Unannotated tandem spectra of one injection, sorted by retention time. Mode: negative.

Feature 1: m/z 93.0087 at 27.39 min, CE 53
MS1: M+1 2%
# Mass,Rel. Int.
58.9209,27
65.0145,54
65.9983,32
93.0101,100

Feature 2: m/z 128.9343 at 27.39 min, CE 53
# Mass,Rel. Int.
53.0380,9
84.9436,100
91.9930,12
111.1139,9

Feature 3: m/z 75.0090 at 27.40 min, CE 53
# Mass,Rel. Int.
51.8644,9
56.8280,9
61.6944,9
75.0091,100

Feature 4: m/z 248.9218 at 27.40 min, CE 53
# Mass,Rel. Int.
53.8959,17
61.9885,26
61.9991,20
70.0250,22
92.9210,30
99.9268,100
130.8656,21
182.1276,21

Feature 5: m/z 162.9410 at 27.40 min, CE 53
# Mass,Rel. Int.
61.9883,100
91.9932,7
104.9995,5

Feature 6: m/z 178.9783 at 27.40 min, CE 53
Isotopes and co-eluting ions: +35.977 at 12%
# Mass,Rel. Int.
62.7731,13
63.8899,13
64.5367,13
84.1950,12
84.9913,100
94.6237,14
97.8012,14
97.9291,13

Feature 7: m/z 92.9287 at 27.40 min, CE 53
# Mass,Rel. Int.
55.0718,40
64.0067,51
65.0146,100
72.8946,40
92.9291,89

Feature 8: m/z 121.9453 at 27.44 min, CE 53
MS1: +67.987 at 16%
# Mass,Rel. Int.
52.9336,3
56.9068,3
61.9884,100
91.9923,6
99.8829,4

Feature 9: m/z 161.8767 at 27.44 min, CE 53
# Mass,Rel. Int.
61.9882,18
86.0861,11
143.8661,100
161.8770,55

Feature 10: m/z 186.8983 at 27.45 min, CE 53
# Mass,Rel. Int.
53.9430,2
53.9787,3
61.9884,100
122.8956,41
186.8988,7

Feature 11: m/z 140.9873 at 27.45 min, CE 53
# Mass,Rel. Int.
56.7744,58
57.3562,58
67.5505,65
69.2903,60
91.9887,100
91.9936,83
94.3599,78

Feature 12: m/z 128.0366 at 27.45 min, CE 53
# Mass,Rel. Int.
61.0695,33
62.9121,34
122.8738,39
128.0370,100

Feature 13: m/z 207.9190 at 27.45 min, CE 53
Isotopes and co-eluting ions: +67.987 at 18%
# Mass,Rel. Int.
61.9884,100
75.0040,10
109.9355,11
203.7975,11

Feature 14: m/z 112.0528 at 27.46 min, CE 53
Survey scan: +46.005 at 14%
# Mass,Rel. Int.
50.3643,12
51.4743,11
61.3817,13
65.6550,15
68.9959,28
69.6930,10
89.4516,14
106.4959,17
112.0534,100

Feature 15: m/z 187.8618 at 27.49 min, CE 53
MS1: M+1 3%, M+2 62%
# Mass,Rel. Int.
61.9883,100
141.8695,67
159.8800,43
187.8620,8

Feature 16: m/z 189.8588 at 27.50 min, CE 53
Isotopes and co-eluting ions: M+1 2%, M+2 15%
# Mass,Rel. Int.
61.9883,100
143.8666,69
161.8771,45
189.8593,8

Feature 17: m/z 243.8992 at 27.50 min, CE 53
# Mass,Rel. Int.
61.9883,100
89.9265,4
91.9894,2
197.9073,2
243.9002,4

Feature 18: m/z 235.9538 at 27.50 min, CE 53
# Mass,Rel. Int.
61.9883,100
152.9913,2

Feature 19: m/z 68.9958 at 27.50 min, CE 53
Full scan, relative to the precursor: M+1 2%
# Mass,Rel. Int.
50.1032,97
51.6537,93
53.2746,85
54.9308,100

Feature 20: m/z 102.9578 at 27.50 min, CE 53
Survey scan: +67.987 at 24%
# Mass,Rel. Int.
51.9051,37
59.0137,39
61.9883,100
91.9920,54

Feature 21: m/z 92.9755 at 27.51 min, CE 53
# Mass,Rel. Int.
64.0069,42
65.0146,100
65.9987,40
72.0180,29

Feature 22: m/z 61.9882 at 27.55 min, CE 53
# Mass,Rel. Int.
61.9883,100

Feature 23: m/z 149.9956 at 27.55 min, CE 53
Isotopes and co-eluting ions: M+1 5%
# Mass,Rel. Int.
79.0674,20
91.9891,38
106.0061,22
149.9954,100

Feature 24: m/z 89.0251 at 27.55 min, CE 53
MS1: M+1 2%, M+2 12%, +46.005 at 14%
# Mass,Rel. Int.
50.9056,3
71.0140,6
74.6272,4
78.7797,4
89.0252,100

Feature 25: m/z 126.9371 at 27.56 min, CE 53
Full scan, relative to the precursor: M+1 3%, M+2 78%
# Mass,Rel. Int.
56.6528,5
56.8943,6
63.2289,5
66.7824,6
82.9466,100

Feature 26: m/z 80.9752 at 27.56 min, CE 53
# Mass,Rel. Int.
53.8935,86
63.9664,100

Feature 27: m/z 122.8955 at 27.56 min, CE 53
# Mass,Rel. Int.
60.9425,48
61.0930,49
100.1313,68
122.8956,100

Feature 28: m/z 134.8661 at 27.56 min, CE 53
# Mass,Rel. Int.
65.0144,13
89.0251,11
91.9895,15
92.0260,49
124.9973,7
134.8669,100

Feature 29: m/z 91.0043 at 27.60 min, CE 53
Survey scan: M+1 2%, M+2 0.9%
# Mass,Rel. Int.
50.1540,98
58.8574,93
80.9782,100

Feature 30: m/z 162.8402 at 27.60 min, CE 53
# Mass,Rel. Int.
61.9883,29
91.9921,2
145.9358,2
150.8301,2
162.8404,100

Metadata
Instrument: Thermo Q Exactive Orbitrap
Run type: pooled QC
Sample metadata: material: Duodenum; chromatography: HILIC; Merck SeQuant ZIC-HILIC (150 x 2.1 mm, 5 µm)
Study: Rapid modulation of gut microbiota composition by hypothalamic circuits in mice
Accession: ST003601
